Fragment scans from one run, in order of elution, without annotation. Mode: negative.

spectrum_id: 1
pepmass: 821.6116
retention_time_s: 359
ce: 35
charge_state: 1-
peakList:
  - {moz: 821.611, abundance: 1.000}
  - {moz: 563.604, abundance: 0.036}
  - {moz: 557.364, abundance: 0.038}
  - {moz: 454.288, abundance: 0.038}
  - {moz: 388.307, abundance: 0.041}
  - {moz: 324.247, abundance: 0.035}
  - {moz: 281.246, abundance: 0.076}
  - {moz: 253.216, abundance: 0.066}
  - {moz: 100.908, abundance: 0.024}
  - {moz: 98.042, abundance: 0.017}

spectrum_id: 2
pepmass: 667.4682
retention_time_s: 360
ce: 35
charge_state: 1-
peakList:
  - {moz: 411.771, abundance: 0.082}
  - {moz: 387.538, abundance: 0.083}
  - {moz: 268.942, abundance: 0.082}
  - {moz: 198.592, abundance: 0.078}
  - {moz: 182.334, abundance: 0.081}
  - {moz: 173.406, abundance: 1.000}
  - {moz: 121.009, abundance: 0.077}
  - {moz: 105.335, abundance: 0.079}
  - {moz: 101.755, abundance: 0.082}
  - {moz: 98.599, abundance: 0.081}

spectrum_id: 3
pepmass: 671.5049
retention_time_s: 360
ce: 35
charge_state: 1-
peakList:
  - {moz: 645.164, abundance: 1.000}
  - {moz: 480.947, abundance: 0.856}
  - {moz: 474.005, abundance: 0.875}
  - {moz: 424.207, abundance: 0.822}
  - {moz: 390.738, abundance: 0.906}
  - {moz: 271.034, abundance: 0.846}
  - {moz: 255.232, abundance: 0.880}
  - {moz: 172.798, abundance: 0.904}
  - {moz: 155.048, abundance: 0.927}

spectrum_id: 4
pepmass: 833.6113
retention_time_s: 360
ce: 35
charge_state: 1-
peakList:
  - {moz: 833.611, abundance: 1.000}
  - {moz: 815.606, abundance: 0.079}
  - {moz: 787.646, abundance: 0.082}
  - {moz: 787.448, abundance: 0.071}
  - {moz: 765.581, abundance: 0.127}
  - {moz: 569.363, abundance: 0.089}
  - {moz: 373.325, abundance: 0.065}
  - {moz: 281.246, abundance: 0.227}
  - {moz: 255.231, abundance: 0.065}
  - {moz: 253.216, abundance: 0.142}

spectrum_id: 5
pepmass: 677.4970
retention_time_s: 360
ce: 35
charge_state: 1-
peakList:
  - {moz: 436.154, abundance: 0.978}
  - {moz: 345.339, abundance: 0.914}
  - {moz: 328.898, abundance: 0.941}
  - {moz: 189.205, abundance: 0.751}
  - {moz: 183.064, abundance: 1.000}
  - {moz: 118.882, abundance: 0.802}
  - {moz: 100.967, abundance: 0.845}
  - {moz: 100.962, abundance: 0.763}

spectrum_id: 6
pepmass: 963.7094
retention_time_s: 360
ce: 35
peakList:
  - {moz: 942.416, abundance: 1.000}
  - {moz: 771.672, abundance: 0.990}
  - {moz: 662.211, abundance: 0.904}
  - {moz: 490.714, abundance: 0.916}
  - {moz: 431.131, abundance: 0.961}
  - {moz: 322.872, abundance: 0.847}
  - {moz: 227.892, abundance: 0.827}
  - {moz: 127.856, abundance: 0.702}
  - {moz: 123.968, abundance: 0.571}

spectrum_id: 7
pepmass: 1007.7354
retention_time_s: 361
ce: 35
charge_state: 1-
peakList:
  - {moz: 473.793, abundance: 0.583}
  - {moz: 408.661, abundance: 0.518}
  - {moz: 293.211, abundance: 0.516}
  - {moz: 281.247, abundance: 1.000}
  - {moz: 261.819, abundance: 0.499}
  - {moz: 241.191, abundance: 0.500}
  - {moz: 166.202, abundance: 0.440}
  - {moz: 134.908, abundance: 0.426}
  - {moz: 125.103, abundance: 0.359}

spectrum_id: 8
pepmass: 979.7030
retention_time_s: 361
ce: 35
peakList:
  - {moz: 460.766, abundance: 1.000}
  - {moz: 407.735, abundance: 0.710}
  - {moz: 342.136, abundance: 0.633}
  - {moz: 255.231, abundance: 0.871}
  - {moz: 106.003, abundance: 0.402}

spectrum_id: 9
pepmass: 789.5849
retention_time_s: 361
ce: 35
peakList:
  - {moz: 789.585, abundance: 1.000}
  - {moz: 728.609, abundance: 0.145}
  - {moz: 281.248, abundance: 0.199}
  - {moz: 225.031, abundance: 0.120}
  - {moz: 194.132, abundance: 0.128}
  - {moz: 173.848, abundance: 0.121}
  - {moz: 123.038, abundance: 0.090}
  - {moz: 119.093, abundance: 0.101}

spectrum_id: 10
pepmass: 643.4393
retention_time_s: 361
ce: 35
peakList:
  - {moz: 597.368, abundance: 1.000}
  - {moz: 507.318, abundance: 0.761}
  - {moz: 505.313, abundance: 0.348}
  - {moz: 465.268, abundance: 0.783}
  - {moz: 463.272, abundance: 0.338}
  - {moz: 451.379, abundance: 0.671}
  - {moz: 196.213, abundance: 0.321}
  - {moz: 122.976, abundance: 0.358}
  - {moz: 83.113, abundance: 0.296}

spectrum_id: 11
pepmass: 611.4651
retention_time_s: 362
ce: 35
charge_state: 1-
peakList:
  - {moz: 611.465, abundance: 1.000}
  - {moz: 562.473, abundance: 0.120}
  - {moz: 414.069, abundance: 0.107}
  - {moz: 391.231, abundance: 0.121}
  - {moz: 243.121, abundance: 0.116}
  - {moz: 225.112, abundance: 0.256}
  - {moz: 188.826, abundance: 0.111}
  - {moz: 157.971, abundance: 0.105}
  - {moz: 141.105, abundance: 0.134}
  - {moz: 118.081, abundance: 0.104}

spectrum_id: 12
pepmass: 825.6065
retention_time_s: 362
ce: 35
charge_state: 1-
peakList:
  - {moz: 780.606, abundance: 1.000}
  - {moz: 766.537, abundance: 0.754}
  - {moz: 554.576, abundance: 0.399}
  - {moz: 443.311, abundance: 0.363}
  - {moz: 347.659, abundance: 0.372}
  - {moz: 342.980, abundance: 0.357}
  - {moz: 173.981, abundance: 0.327}
  - {moz: 133.975, abundance: 0.320}
  - {moz: 115.108, abundance: 0.265}
  - {moz: 114.965, abundance: 0.247}

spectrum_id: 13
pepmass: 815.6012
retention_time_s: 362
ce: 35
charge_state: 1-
peakList:
  - {moz: 815.602, abundance: 1.000}
  - {moz: 577.373, abundance: 0.068}
  - {moz: 553.373, abundance: 0.091}
  - {moz: 551.356, abundance: 0.045}
  - {moz: 281.247, abundance: 0.100}
  - {moz: 279.231, abundance: 0.088}
  - {moz: 255.232, abundance: 0.145}
  - {moz: 253.216, abundance: 0.055}
  - {moz: 197.117, abundance: 0.171}
  - {moz: 179.107, abundance: 0.076}

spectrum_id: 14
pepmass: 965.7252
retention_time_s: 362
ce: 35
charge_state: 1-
peakList:
  - {moz: 931.267, abundance: 1.000}
  - {moz: 726.396, abundance: 0.815}
  - {moz: 702.412, abundance: 0.817}
  - {moz: 697.736, abundance: 0.877}
  - {moz: 571.125, abundance: 0.901}
  - {moz: 149.978, abundance: 0.815}
  - {moz: 142.089, abundance: 0.588}
  - {moz: 116.930, abundance: 0.545}
  - {moz: 104.935, abundance: 0.474}

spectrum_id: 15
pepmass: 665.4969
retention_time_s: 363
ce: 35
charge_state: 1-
peakList:
  - {moz: 603.174, abundance: 0.373}
  - {moz: 382.412, abundance: 0.373}
  - {moz: 358.255, abundance: 0.354}
  - {moz: 234.992, abundance: 0.345}
  - {moz: 179.928, abundance: 0.332}
  - {moz: 173.080, abundance: 0.363}
  - {moz: 131.153, abundance: 0.333}
  - {moz: 114.957, abundance: 0.440}
  - {moz: 111.081, abundance: 1.000}
  - {moz: 87.952, abundance: 0.310}

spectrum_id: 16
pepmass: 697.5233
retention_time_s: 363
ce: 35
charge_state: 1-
peakList:
  - {moz: 670.832, abundance: 0.757}
  - {moz: 612.388, abundance: 1.000}
  - {moz: 606.263, abundance: 0.699}
  - {moz: 480.293, abundance: 0.948}
  - {moz: 315.955, abundance: 0.753}
  - {moz: 314.734, abundance: 0.700}
  - {moz: 286.159, abundance: 0.743}
  - {moz: 281.247, abundance: 0.855}
  - {moz: 204.079, abundance: 0.725}
  - {moz: 119.874, abundance: 0.660}

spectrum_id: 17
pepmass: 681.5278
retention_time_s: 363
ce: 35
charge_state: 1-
peakList:
  - {moz: 600.991, abundance: 0.810}
  - {moz: 545.693, abundance: 0.888}
  - {moz: 543.456, abundance: 0.913}
  - {moz: 466.828, abundance: 0.844}
  - {moz: 439.202, abundance: 1.000}
  - {moz: 200.924, abundance: 0.804}
  - {moz: 185.943, abundance: 0.881}
  - {moz: 146.088, abundance: 0.956}
  - {moz: 98.046, abundance: 0.819}

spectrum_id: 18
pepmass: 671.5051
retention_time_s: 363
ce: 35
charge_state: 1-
peakList:
  - {moz: 376.696, abundance: 0.898}
  - {moz: 357.866, abundance: 1.000}
  - {moz: 276.718, abundance: 0.782}
  - {moz: 207.019, abundance: 0.917}
  - {moz: 121.153, abundance: 0.977}

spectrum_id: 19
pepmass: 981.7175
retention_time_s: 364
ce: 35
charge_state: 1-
peakList:
  - {moz: 979.729, abundance: 0.428}
  - {moz: 923.899, abundance: 0.429}
  - {moz: 891.387, abundance: 0.421}
  - {moz: 623.076, abundance: 0.390}
  - {moz: 597.974, abundance: 0.422}
  - {moz: 366.105, abundance: 0.422}
  - {moz: 295.226, abundance: 0.400}
  - {moz: 293.211, abundance: 0.502}
  - {moz: 255.231, abundance: 1.000}
  - {moz: 124.923, abundance: 0.369}

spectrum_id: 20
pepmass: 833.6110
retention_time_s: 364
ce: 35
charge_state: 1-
peakList:
  - {moz: 833.610, abundance: 1.000}
  - {moz: 765.584, abundance: 0.194}
  - {moz: 705.546, abundance: 0.100}
  - {moz: 655.550, abundance: 0.123}
  - {moz: 654.810, abundance: 0.079}
  - {moz: 501.102, abundance: 0.078}
  - {moz: 281.247, abundance: 0.368}
  - {moz: 255.231, abundance: 0.097}
  - {moz: 253.215, abundance: 0.220}
  - {moz: 215.127, abundance: 0.107}

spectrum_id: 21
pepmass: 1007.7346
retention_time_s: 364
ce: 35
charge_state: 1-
peakList:
  - {moz: 588.494, abundance: 0.366}
  - {moz: 530.541, abundance: 0.330}
  - {moz: 498.384, abundance: 0.330}
  - {moz: 446.760, abundance: 0.315}
  - {moz: 418.294, abundance: 0.311}
  - {moz: 409.260, abundance: 0.325}
  - {moz: 334.309, abundance: 0.319}
  - {moz: 311.221, abundance: 0.396}
  - {moz: 293.210, abundance: 0.410}
  - {moz: 281.247, abundance: 1.000}

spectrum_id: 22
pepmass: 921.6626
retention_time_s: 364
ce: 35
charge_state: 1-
peakList:
  - {moz: 921.651, abundance: 0.715}
  - {moz: 895.744, abundance: 0.337}
  - {moz: 847.148, abundance: 0.409}
  - {moz: 791.599, abundance: 0.768}
  - {moz: 255.231, abundance: 1.000}
  - {moz: 253.216, abundance: 0.736}
  - {moz: 187.237, abundance: 0.302}
  - {moz: 185.156, abundance: 0.337}
  - {moz: 129.055, abundance: 0.552}
  - {moz: 125.096, abundance: 0.510}

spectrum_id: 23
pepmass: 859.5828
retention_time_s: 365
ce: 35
peakList:
  - {moz: 791.602, abundance: 1.000}
  - {moz: 517.596, abundance: 0.530}
  - {moz: 423.182, abundance: 0.536}
  - {moz: 281.246, abundance: 0.627}
  - {moz: 214.169, abundance: 0.450}
  - {moz: 189.898, abundance: 0.463}
  - {moz: 136.052, abundance: 0.362}
  - {moz: 108.047, abundance: 0.322}
  - {moz: 108.020, abundance: 0.326}
  - {moz: 100.106, abundance: 0.290}

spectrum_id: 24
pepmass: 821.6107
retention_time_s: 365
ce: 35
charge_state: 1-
peakList:
  - {moz: 821.611, abundance: 1.000}
  - {moz: 801.658, abundance: 0.054}
  - {moz: 789.466, abundance: 0.048}
  - {moz: 766.608, abundance: 0.052}
  - {moz: 599.827, abundance: 0.053}
  - {moz: 537.656, abundance: 0.051}
  - {moz: 496.242, abundance: 0.046}
  - {moz: 336.368, abundance: 0.052}
  - {moz: 281.246, abundance: 0.073}
  - {moz: 255.231, abundance: 0.087}

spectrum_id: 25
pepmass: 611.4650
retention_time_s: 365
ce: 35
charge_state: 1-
peakList:
  - {moz: 611.466, abundance: 1.000}
  - {moz: 565.377, abundance: 0.217}
  - {moz: 420.517, abundance: 0.131}
  - {moz: 391.232, abundance: 0.160}
  - {moz: 340.940, abundance: 0.121}
  - {moz: 225.112, abundance: 0.205}

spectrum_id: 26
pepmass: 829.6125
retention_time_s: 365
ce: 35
peakList:
  - {moz: 829.616, abundance: 1.000}
  - {moz: 579.276, abundance: 0.169}
  - {moz: 541.193, abundance: 0.157}
  - {moz: 281.248, abundance: 0.238}
  - {moz: 279.232, abundance: 0.225}
  - {moz: 266.083, abundance: 0.164}
  - {moz: 113.925, abundance: 0.092}

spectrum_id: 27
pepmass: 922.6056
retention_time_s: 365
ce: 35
peakList:
  - {moz: 876.600, abundance: 1.000}
  - {moz: 820.872, abundance: 0.277}
  - {moz: 792.604, abundance: 0.559}
  - {moz: 736.582, abundance: 0.272}
  - {moz: 683.118, abundance: 0.288}
  - {moz: 590.199, abundance: 0.242}
  - {moz: 281.247, abundance: 0.378}
  - {moz: 257.998, abundance: 0.255}
  - {moz: 255.231, abundance: 0.356}
  - {moz: 193.864, abundance: 0.316}

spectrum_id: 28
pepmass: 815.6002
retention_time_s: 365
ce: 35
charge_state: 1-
peakList:
  - {moz: 815.599, abundance: 1.000}
  - {moz: 789.671, abundance: 0.051}
  - {moz: 553.375, abundance: 0.060}
  - {moz: 281.246, abundance: 0.097}
  - {moz: 279.231, abundance: 0.151}
  - {moz: 255.231, abundance: 0.168}
  - {moz: 253.216, abundance: 0.061}
  - {moz: 241.107, abundance: 0.068}
  - {moz: 197.117, abundance: 0.186}
  - {moz: 179.106, abundance: 0.111}

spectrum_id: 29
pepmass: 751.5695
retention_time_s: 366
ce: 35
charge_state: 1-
peakList:
  - {moz: 751.570, abundance: 1.000}
  - {moz: 541.372, abundance: 0.070}
  - {moz: 513.340, abundance: 0.112}
  - {moz: 332.243, abundance: 0.065}
  - {moz: 255.232, abundance: 0.237}
  - {moz: 227.200, abundance: 0.146}
  - {moz: 185.117, abundance: 0.085}
  - {moz: 167.106, abundance: 0.065}
  - {moz: 141.091, abundance: 0.082}
  - {moz: 97.065, abundance: 0.059}

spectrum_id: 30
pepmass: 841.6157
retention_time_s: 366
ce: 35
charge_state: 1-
peakList:
  - {moz: 841.615, abundance: 1.000}
  - {moz: 795.555, abundance: 0.079}
  - {moz: 662.819, abundance: 0.047}
  - {moz: 579.385, abundance: 0.107}
  - {moz: 577.371, abundance: 0.089}
  - {moz: 281.247, abundance: 0.305}
  - {moz: 279.231, abundance: 0.138}
  - {moz: 241.106, abundance: 0.072}
  - {moz: 197.117, abundance: 0.200}
  - {moz: 179.107, abundance: 0.110}

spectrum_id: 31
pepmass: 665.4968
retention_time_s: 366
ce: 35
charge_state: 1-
peakList:
  - {moz: 490.795, abundance: 0.408}
  - {moz: 485.347, abundance: 0.502}
  - {moz: 446.420, abundance: 0.369}
  - {moz: 276.278, abundance: 0.369}
  - {moz: 255.232, abundance: 0.497}
  - {moz: 199.169, abundance: 0.591}
  - {moz: 173.081, abundance: 0.490}
  - {moz: 112.985, abundance: 0.393}
  - {moz: 111.081, abundance: 1.000}
  - {moz: 99.008, abundance: 0.454}

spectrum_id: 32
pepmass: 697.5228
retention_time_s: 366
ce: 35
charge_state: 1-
peakList:
  - {moz: 693.272, abundance: 0.874}
  - {moz: 527.335, abundance: 1.000}
  - {moz: 334.373, abundance: 0.922}
  - {moz: 137.945, abundance: 0.818}
  - {moz: 100.036, abundance: 0.783}

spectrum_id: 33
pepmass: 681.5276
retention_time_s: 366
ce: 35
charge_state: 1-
peakList:
  - {moz: 542.954, abundance: 0.896}
  - {moz: 320.096, abundance: 1.000}
  - {moz: 290.760, abundance: 0.911}
  - {moz: 244.143, abundance: 0.938}
  - {moz: 224.282, abundance: 0.814}
  - {moz: 118.092, abundance: 0.893}
  - {moz: 81.055, abundance: 0.879}

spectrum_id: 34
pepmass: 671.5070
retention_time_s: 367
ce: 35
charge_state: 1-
peakList:
  - {moz: 255.232, abundance: 1.000}
  - {moz: 252.896, abundance: 0.767}
  - {moz: 160.046, abundance: 0.623}
  - {moz: 159.099, abundance: 0.550}
  - {moz: 155.867, abundance: 0.570}
  - {moz: 112.015, abundance: 0.705}

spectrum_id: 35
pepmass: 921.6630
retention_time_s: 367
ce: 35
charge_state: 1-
peakList:
  - {moz: 819.214, abundance: 0.335}
  - {moz: 791.601, abundance: 0.914}
  - {moz: 735.573, abundance: 1.000}
  - {moz: 484.088, abundance: 0.306}
  - {moz: 287.089, abundance: 0.300}
  - {moz: 255.232, abundance: 0.867}
  - {moz: 253.216, abundance: 0.448}
  - {moz: 225.112, abundance: 0.357}
  - {moz: 181.121, abundance: 0.353}
  - {moz: 125.096, abundance: 0.520}

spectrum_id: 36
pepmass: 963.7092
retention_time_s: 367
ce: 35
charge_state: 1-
peakList:
  - {moz: 713.156, abundance: 0.647}
  - {moz: 519.575, abundance: 0.616}
  - {moz: 471.203, abundance: 0.619}
  - {moz: 332.949, abundance: 0.650}
  - {moz: 280.326, abundance: 0.632}
  - {moz: 278.769, abundance: 0.745}
  - {moz: 255.232, abundance: 1.000}
  - {moz: 252.990, abundance: 0.586}
  - {moz: 215.780, abundance: 0.584}
  - {moz: 118.031, abundance: 0.576}

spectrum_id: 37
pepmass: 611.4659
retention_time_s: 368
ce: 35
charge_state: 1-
peakList:
  - {moz: 611.463, abundance: 0.920}
  - {moz: 599.682, abundance: 0.581}
  - {moz: 558.495, abundance: 0.630}
  - {moz: 477.785, abundance: 0.679}
  - {moz: 439.898, abundance: 0.731}
  - {moz: 433.280, abundance: 0.837}
  - {moz: 391.233, abundance: 1.000}
  - {moz: 296.022, abundance: 0.648}
  - {moz: 265.758, abundance: 0.659}
  - {moz: 82.021, abundance: 0.622}

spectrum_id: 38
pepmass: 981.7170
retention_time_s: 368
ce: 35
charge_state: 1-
peakList:
  - {moz: 891.329, abundance: 0.292}
  - {moz: 663.889, abundance: 0.281}
  - {moz: 566.742, abundance: 0.339}
  - {moz: 465.888, abundance: 0.277}
  - {moz: 397.477, abundance: 0.328}
  - {moz: 312.937, abundance: 0.316}
  - {moz: 293.210, abundance: 0.388}
  - {moz: 281.247, abundance: 0.372}
  - {moz: 267.227, abundance: 0.302}
  - {moz: 255.231, abundance: 1.000}

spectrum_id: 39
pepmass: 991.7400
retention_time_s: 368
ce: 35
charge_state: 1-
peakList:
  - {moz: 915.724, abundance: 0.955}
  - {moz: 690.574, abundance: 1.000}
  - {moz: 590.885, abundance: 0.830}
  - {moz: 331.271, abundance: 0.798}
  - {moz: 286.852, abundance: 0.752}
  - {moz: 151.977, abundance: 0.761}
  - {moz: 113.924, abundance: 0.692}
  - {moz: 99.093, abundance: 0.429}

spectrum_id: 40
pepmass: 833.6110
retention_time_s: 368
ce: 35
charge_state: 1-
peakList:
  - {moz: 833.612, abundance: 1.000}
  - {moz: 787.445, abundance: 0.103}
  - {moz: 765.582, abundance: 0.267}
  - {moz: 461.246, abundance: 0.113}
  - {moz: 388.397, abundance: 0.090}
  - {moz: 291.908, abundance: 0.100}
  - {moz: 281.247, abundance: 0.357}
  - {moz: 279.231, abundance: 0.216}
  - {moz: 255.231, abundance: 0.223}
  - {moz: 253.216, abundance: 0.254}

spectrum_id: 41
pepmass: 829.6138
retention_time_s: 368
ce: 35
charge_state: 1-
peakList:
  - {moz: 829.616, abundance: 1.000}
  - {moz: 823.284, abundance: 0.075}
  - {moz: 728.530, abundance: 0.080}
  - {moz: 717.395, abundance: 0.076}
  - {moz: 565.372, abundance: 0.120}
  - {moz: 365.440, abundance: 0.076}
  - {moz: 281.247, abundance: 0.136}
  - {moz: 279.232, abundance: 0.176}
  - {moz: 209.805, abundance: 0.077}
  - {moz: 167.107, abundance: 0.164}

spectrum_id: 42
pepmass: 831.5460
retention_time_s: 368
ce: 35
peakList:
  - {moz: 653.567, abundance: 0.494}
  - {moz: 580.505, abundance: 0.485}
  - {moz: 546.325, abundance: 0.490}
  - {moz: 139.882, abundance: 0.332}
  - {moz: 112.985, abundance: 1.000}
  - {moz: 107.076, abundance: 0.259}
  - {moz: 107.020, abundance: 0.287}
  - {moz: 102.850, abundance: 0.268}
  - {moz: 100.979, abundance: 0.255}
  - {moz: 98.865, abundance: 0.218}

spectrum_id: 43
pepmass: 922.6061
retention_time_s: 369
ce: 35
peakList:
  - {moz: 876.599, abundance: 1.000}
  - {moz: 866.226, abundance: 0.236}
  - {moz: 792.605, abundance: 0.729}
  - {moz: 788.690, abundance: 0.262}
  - {moz: 618.625, abundance: 0.225}
  - {moz: 559.325, abundance: 0.235}
  - {moz: 534.486, abundance: 0.295}
  - {moz: 225.111, abundance: 0.227}
  - {moz: 195.067, abundance: 0.164}
  - {moz: 174.166, abundance: 0.174}

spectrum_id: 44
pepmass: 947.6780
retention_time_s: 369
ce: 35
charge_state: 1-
peakList:
  - {moz: 947.667, abundance: 0.576}
  - {moz: 817.615, abundance: 0.492}
  - {moz: 761.588, abundance: 0.716}
  - {moz: 708.677, abundance: 0.254}
  - {moz: 525.375, abundance: 0.260}
  - {moz: 446.927, abundance: 0.246}
  - {moz: 281.247, abundance: 1.000}
  - {moz: 253.215, abundance: 0.569}
  - {moz: 181.123, abundance: 0.256}
  - {moz: 125.096, abundance: 0.362}

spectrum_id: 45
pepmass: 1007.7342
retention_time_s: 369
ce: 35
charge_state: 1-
peakList:
  - {moz: 680.308, abundance: 0.527}
  - {moz: 376.035, abundance: 0.494}
  - {moz: 293.210, abundance: 0.544}
  - {moz: 281.247, abundance: 1.000}
  - {moz: 239.032, abundance: 0.405}
  - {moz: 216.048, abundance: 0.365}
  - {moz: 205.077, abundance: 0.367}
  - {moz: 196.036, abundance: 0.354}
  - {moz: 192.823, abundance: 0.392}
  - {moz: 136.989, abundance: 0.312}

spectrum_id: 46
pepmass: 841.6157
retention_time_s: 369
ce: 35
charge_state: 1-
peakList:
  - {moz: 841.614, abundance: 1.000}
  - {moz: 795.560, abundance: 0.123}
  - {moz: 577.370, abundance: 0.063}
  - {moz: 395.062, abundance: 0.058}
  - {moz: 334.924, abundance: 0.059}
  - {moz: 281.247, abundance: 0.240}
  - {moz: 279.232, abundance: 0.143}
  - {moz: 241.106, abundance: 0.059}
  - {moz: 197.117, abundance: 0.178}
  - {moz: 179.107, abundance: 0.081}

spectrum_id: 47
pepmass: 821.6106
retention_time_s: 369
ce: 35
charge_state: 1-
peakList:
  - {moz: 821.612, abundance: 1.000}
  - {moz: 281.247, abundance: 0.088}
  - {moz: 272.750, abundance: 0.057}
  - {moz: 253.213, abundance: 0.084}
  - {moz: 216.965, abundance: 0.068}
  - {moz: 124.979, abundance: 0.047}
  - {moz: 111.126, abundance: 0.042}

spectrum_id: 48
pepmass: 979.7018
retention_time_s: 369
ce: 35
peakList:
  - {moz: 887.360, abundance: 1.000}
  - {moz: 782.784, abundance: 0.784}
  - {moz: 676.645, abundance: 0.722}
  - {moz: 628.589, abundance: 0.787}
  - {moz: 527.036, abundance: 0.780}
  - {moz: 406.879, abundance: 0.746}
  - {moz: 344.662, abundance: 0.760}
  - {moz: 255.231, abundance: 0.887}
  - {moz: 231.082, abundance: 0.746}
  - {moz: 157.175, abundance: 0.668}

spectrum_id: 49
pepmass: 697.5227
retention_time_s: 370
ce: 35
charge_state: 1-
peakList:
  - {moz: 480.595, abundance: 0.140}
  - {moz: 376.562, abundance: 0.168}
  - {moz: 253.323, abundance: 0.138}
  - {moz: 250.604, abundance: 0.159}
  - {moz: 197.487, abundance: 0.142}
  - {moz: 173.410, abundance: 1.000}
  - {moz: 173.400, abundance: 0.809}
  - {moz: 167.827, abundance: 0.146}
  - {moz: 160.449, abundance: 0.178}
  - {moz: 113.324, abundance: 0.149}

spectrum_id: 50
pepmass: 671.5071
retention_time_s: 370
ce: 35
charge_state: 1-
peakList:
  - {moz: 617.699, abundance: 0.815}
  - {moz: 558.302, abundance: 0.861}
  - {moz: 527.327, abundance: 0.842}
  - {moz: 475.325, abundance: 0.908}
  - {moz: 434.802, abundance: 0.762}
  - {moz: 414.509, abundance: 0.836}
  - {moz: 312.010, abundance: 1.000}
  - {moz: 279.016, abundance: 0.746}
  - {moz: 152.840, abundance: 0.780}
  - {moz: 79.004, abundance: 0.820}

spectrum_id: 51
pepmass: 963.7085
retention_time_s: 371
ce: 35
peakList:
  - {moz: 947.160, abundance: 0.906}
  - {moz: 634.007, abundance: 0.831}
  - {moz: 501.968, abundance: 0.750}
  - {moz: 439.878, abundance: 0.785}
  - {moz: 438.861, abundance: 0.727}
  - {moz: 426.871, abundance: 0.762}
  - {moz: 297.972, abundance: 0.729}
  - {moz: 253.215, abundance: 1.000}
  - {moz: 207.815, abundance: 0.696}
  - {moz: 170.934, abundance: 0.768}

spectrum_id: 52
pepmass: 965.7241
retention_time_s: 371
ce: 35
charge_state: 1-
peakList:
  - {moz: 947.210, abundance: 0.946}
  - {moz: 666.046, abundance: 0.815}
  - {moz: 534.977, abundance: 1.000}
  - {moz: 502.889, abundance: 0.797}
  - {moz: 303.705, abundance: 0.755}
  - {moz: 287.896, abundance: 0.750}
  - {moz: 255.230, abundance: 0.673}
  - {moz: 185.024, abundance: 0.752}

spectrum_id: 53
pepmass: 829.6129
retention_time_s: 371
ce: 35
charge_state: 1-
peakList:
  - {moz: 829.615, abundance: 1.000}
  - {moz: 710.522, abundance: 0.149}
  - {moz: 690.063, abundance: 0.149}
  - {moz: 549.166, abundance: 0.146}
  - {moz: 392.408, abundance: 0.163}
  - {moz: 361.685, abundance: 0.192}
  - {moz: 281.247, abundance: 0.337}
  - {moz: 279.231, abundance: 0.272}
  - {moz: 240.007, abundance: 0.136}
  - {moz: 167.106, abundance: 0.150}

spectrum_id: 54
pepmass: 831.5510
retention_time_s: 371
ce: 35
peakList:
  - {moz: 690.731, abundance: 0.751}
  - {moz: 417.052, abundance: 0.718}
  - {moz: 329.039, abundance: 0.783}
  - {moz: 266.150, abundance: 1.000}
  - {moz: 230.174, abundance: 0.701}
  - {moz: 135.034, abundance: 0.555}
  - {moz: 121.836, abundance: 0.579}
  - {moz: 107.129, abundance: 0.579}

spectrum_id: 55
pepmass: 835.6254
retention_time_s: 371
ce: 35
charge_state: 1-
peakList:
  - {moz: 835.627, abundance: 1.000}
  - {moz: 789.605, abundance: 0.180}
  - {moz: 733.883, abundance: 0.063}
  - {moz: 699.558, abundance: 0.299}
  - {moz: 627.904, abundance: 0.067}
  - {moz: 566.478, abundance: 0.070}
  - {moz: 281.247, abundance: 0.207}
  - {moz: 255.233, abundance: 0.075}
  - {moz: 253.216, abundance: 0.177}
  - {moz: 201.112, abundance: 0.093}

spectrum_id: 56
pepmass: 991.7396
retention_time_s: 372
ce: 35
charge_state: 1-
peakList:
  - {moz: 917.649, abundance: 0.876}
  - {moz: 716.436, abundance: 1.000}
  - {moz: 466.218, abundance: 0.687}
  - {moz: 425.496, abundance: 0.681}
  - {moz: 363.669, abundance: 0.863}
  - {moz: 281.169, abundance: 0.780}
  - {moz: 249.956, abundance: 0.667}
  - {moz: 199.884, abundance: 0.602}
  - {moz: 149.892, abundance: 0.661}

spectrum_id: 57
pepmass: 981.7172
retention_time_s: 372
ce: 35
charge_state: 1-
peakList:
  - {moz: 966.355, abundance: 0.417}
  - {moz: 791.090, abundance: 0.365}
  - {moz: 564.729, abundance: 0.393}
  - {moz: 344.175, abundance: 0.372}
  - {moz: 334.136, abundance: 0.350}
  - {moz: 281.247, abundance: 0.375}
  - {moz: 266.206, abundance: 0.406}
  - {moz: 255.232, abundance: 1.000}
  - {moz: 191.782, abundance: 0.329}
  - {moz: 171.869, abundance: 0.261}

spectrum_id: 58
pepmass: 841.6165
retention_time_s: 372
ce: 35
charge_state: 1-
peakList:
  - {moz: 841.615, abundance: 1.000}
  - {moz: 831.742, abundance: 0.166}
  - {moz: 795.556, abundance: 0.253}
  - {moz: 711.421, abundance: 0.184}
  - {moz: 660.043, abundance: 0.164}
  - {moz: 657.397, abundance: 0.153}
  - {moz: 644.872, abundance: 0.157}
  - {moz: 511.329, abundance: 0.173}
  - {moz: 198.093, abundance: 0.147}
  - {moz: 142.994, abundance: 0.144}

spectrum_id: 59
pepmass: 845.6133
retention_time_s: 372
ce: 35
peakList:
  - {moz: 777.586, abundance: 1.000}
  - {moz: 592.992, abundance: 0.318}
  - {moz: 586.941, abundance: 0.345}
  - {moz: 302.158, abundance: 0.335}
  - {moz: 281.246, abundance: 0.281}
  - {moz: 255.232, abundance: 0.297}
  - {moz: 253.217, abundance: 0.295}
  - {moz: 168.042, abundance: 0.289}
  - {moz: 167.107, abundance: 0.405}
  - {moz: 158.974, abundance: 0.311}

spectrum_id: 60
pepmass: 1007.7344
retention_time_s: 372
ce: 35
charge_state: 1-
peakList:
  - {moz: 713.484, abundance: 0.842}
  - {moz: 643.585, abundance: 0.740}
  - {moz: 639.988, abundance: 0.839}
  - {moz: 586.932, abundance: 0.773}
  - {moz: 282.249, abundance: 0.784}
  - {moz: 281.247, abundance: 1.000}
  - {moz: 138.941, abundance: 0.505}
  - {moz: 119.968, abundance: 0.505}

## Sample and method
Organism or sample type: Homo sapiens
Acquired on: Obitrap ID-X Tribrid
Material: tibial bone
Clinical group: deceased body donor
Method: HILIC, negative ESI, metabolomics
Decomposition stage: Fresh
Time: 2-10 days (fresh, pre-placement)
Study: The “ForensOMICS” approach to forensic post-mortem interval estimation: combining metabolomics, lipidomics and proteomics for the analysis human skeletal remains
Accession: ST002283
